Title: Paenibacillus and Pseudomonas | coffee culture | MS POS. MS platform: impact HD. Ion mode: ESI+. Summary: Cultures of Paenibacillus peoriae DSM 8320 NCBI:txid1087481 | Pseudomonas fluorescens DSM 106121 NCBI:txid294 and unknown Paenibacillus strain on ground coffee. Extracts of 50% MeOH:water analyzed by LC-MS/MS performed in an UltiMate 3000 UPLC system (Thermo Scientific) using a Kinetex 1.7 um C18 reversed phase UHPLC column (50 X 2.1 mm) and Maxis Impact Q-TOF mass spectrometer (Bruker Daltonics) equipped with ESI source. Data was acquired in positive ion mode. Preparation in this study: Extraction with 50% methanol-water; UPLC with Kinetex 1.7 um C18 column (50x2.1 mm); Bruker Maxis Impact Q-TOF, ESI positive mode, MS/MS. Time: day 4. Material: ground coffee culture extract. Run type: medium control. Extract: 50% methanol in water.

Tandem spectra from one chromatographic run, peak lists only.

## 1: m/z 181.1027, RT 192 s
dominant (over 50%): [137.033]
major (20 to 50%): [138.040 / 152.059]
minor (5 to 20%): [109.033 / 123.015 / 139.049 / 151.051 / 153.065 / 181.104]
trace (up to 5%): [72.030 / 111.049 / 124.024 / 166.078]

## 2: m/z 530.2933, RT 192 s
dominant (over 50%): [229.131]
major (20 to 50%): [110.028 / 127.046 / 155.047 / 163.005 / 177.023 / 528.221]
minor (5 to 20%): [70.013 / 80.985 / 86.047 / 120.041 / 136.037 / 137.024 / 144.993 / 147.007 / 152.039 / 156.042 / 173.059 / 183.119 / 187.067 / 192.072 / 195.060 / 202.059 / 214.081 / 218.094 / 225.102 / 230.134 / 231.089 / 244.074 / 245.092 / 270.091 / 284.119 / 319.109 / 510.184 / 514.201 / 527.238]

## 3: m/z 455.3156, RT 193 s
dominant (over 50%): [183.119 / 211.118]
major (20 to 50%): [70.013 / 86.048 / 116.029 / 140.107 / 195.059 / 197.102 / 342.225 / 453.195]
minor (5 to 20%): [84.033 / 110.028 / 120.039 / 136.035 / 137.020 / 163.007 / 164.075 / 166.055 / 172.075 / 178.056 / 184.123 / 196.106 / 212.123 / 213.131 / 225.099 / 229.128 / 245.162 / 284.074 / 295.127 / 325.107 / 436.165 / 437.163 / 438.151 / 452.196 / 452.244 / 455.317]

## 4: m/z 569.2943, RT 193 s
dominant (over 50%): [569.295]
major (20 to 50%): [86.048 / 152.072 / 263.118 / 313.163 / 360.181 / 566.235 / 567.246]
minor (5 to 20%): [70.013 / 80.984 / 84.031 / 95.999 / 110.027 / 120.041 / 136.038 / 156.041 / 159.056 / 163.006 / 180.072 / 183.117 / 195.060 / 202.061 / 211.118 / 214.084 / 216.097 / 233.105 / 261.102 / 281.130 / 282.096 / 295.149 / 312.112 / 322.160 / 392.207 / 456.205 / 552.223 / 566.314]

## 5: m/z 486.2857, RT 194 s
dominant (over 50%): [86.048 / 242.127]
major (20 to 50%): [131.078 / 132.064 / 197.101 / 227.115 / 243.113 / 484.213]
minor (5 to 20%): [70.013 / 83.995 / 84.032 / 101.026 / 110.028 / 114.012 / 120.042 / 128.104 / 129.027 / 136.037 / 140.032 / 150.057 / 152.072 / 163.005 / 180.072 / 195.059 / 199.116 / 209.099 / 214.081 / 224.115 / 225.101 / 228.119 / 244.110 / 244.141 / 253.134 / 260.139 / 285.167 / 483.208]

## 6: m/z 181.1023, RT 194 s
dominant (over 50%): [137.033 / 138.041 / 139.048]
major (20 to 50%): [111.012 / 123.015 / 151.052 / 152.059 / 181.104]
minor (5 to 20%): [72.029 / 95.015 / 105.024 / 109.033 / 110.040 / 111.048 / 115.012 / 121.034 / 122.019 / 124.022 / 125.032 / 133.035 / 135.053 / 140.052 / 147.031 / 153.065 / 162.060 / 166.077]
trace (up to 5%): [80.983 / 93.014 / 94.019 / 96.021 / 108.025 / 122.040 / 123.051 / 134.060 / 163.095 / 179.055]

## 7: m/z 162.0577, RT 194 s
dominant (over 50%): [120.039 / 162.059]
minor (5 to 20%): [91.005 / 92.005 / 103.010 / 104.007 / 104.999 / 105.026 / 106.021 / 107.028 / 117.016 / 118.022 / 119.031 / 121.045 / 131.019 / 132.040 / 133.014 / 133.037 / 134.023 / 134.056 / 144.044 / 145.037 / 146.026 / 146.052 / 147.033 / 149.049 / 160.043]
trace (up to 5%): [64.985 / 79.006 / 93.026 / 93.983 / 116.008 / 122.057 / 130.031 / 144.005 / 148.040]

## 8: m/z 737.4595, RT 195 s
dominant (over 50%): [98.051 / 737.461]
major (20 to 50%): [211.154 / 239.153 / 338.229 / 395.256 / 606.361]
minor (5 to 20%): [181.140 / 184.078 / 212.158 / 237.136 / 240.156 / 245.090 / 310.231 / 339.231 / 396.262 / 578.366 / 607.364 / 734.305 / 734.419 / 735.280 / 735.340 / 735.386 / 735.456]
trace (up to 5%): [86.048 / 99.054 / 110.027 / 120.040 / 156.042 / 163.006 / 193.140 / 227.080 / 244.107 / 269.102 / 379.150 / 579.370]

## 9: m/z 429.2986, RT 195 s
dominant (over 50%): [86.048 / 157.099 / 427.182]
major (20 to 50%): [80.984 / 120.039 / 136.039 / 154.088 / 166.054 / 185.098 / 188.042 / 195.058 / 229.070 / 257.070 / 426.175 / 426.216 / 427.219]
minor (5 to 20%): [110.024 / 132.063 / 137.023 / 148.040 / 150.019 / 156.068 / 176.041 / 187.068 / 192.069 / 197.099 / 216.073 / 234.088 / 255.093 / 286.089 / 286.129 / 288.102 / 320.113 / 370.160 / 409.174 / 412.156]

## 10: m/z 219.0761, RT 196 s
dominant (over 50%): [137.032 / 159.047 / 161.027 / 174.058 / 176.044 / 204.050 / 219.077]
major (20 to 50%): [105.025 / 111.997 / 115.013 / 131.046 / 144.018 / 144.046 / 148.041 / 158.037 / 160.042 / 162.058 / 163.031 / 172.042 / 175.045 / 177.059 / 190.056 / 201.072 / 203.040 / 217.072]
minor (5 to 20%): [98.930 / 117.027 / 129.031 / 134.021 / 145.038 / 146.026 / 146.059 / 157.034 / 160.025 / 163.065 / 178.056]

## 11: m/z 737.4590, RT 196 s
dominant (over 50%): [98.051 / 211.154 / 737.459]
major (20 to 50%): [239.152 / 245.091 / 338.230 / 395.256 / 606.362 / 734.354 / 735.322 / 735.366]
minor (5 to 20%): [80.985 / 86.048 / 110.028 / 120.039 / 136.039 / 156.042 / 163.005 / 177.022 / 181.140 / 183.118 / 184.077 / 197.137 / 212.155 / 225.136 / 237.137 / 240.155 / 310.232 / 339.233 / 368.181 / 379.149 / 578.363 / 607.363 / 734.268 / 735.268 / 735.443]

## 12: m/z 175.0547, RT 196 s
dominant (over 50%): [132.030 / 145.040 / 146.047 / 175.055]
major (20 to 50%): [118.023 / 131.023 / 133.014 / 147.055]
minor (5 to 20%): [79.003 / 80.000 / 80.984 / 92.003 / 92.999 / 104.006 / 105.001 / 106.021 / 107.017 / 120.042 / 125.032 / 130.025 / 133.036 / 134.024 / 146.024 / 147.033 / 148.040 / 148.074 / 157.040 / 158.026 / 158.057 / 159.035 / 160.039]
trace (up to 5%): [108.002 / 126.000 / 129.028 / 136.040 / 159.060]
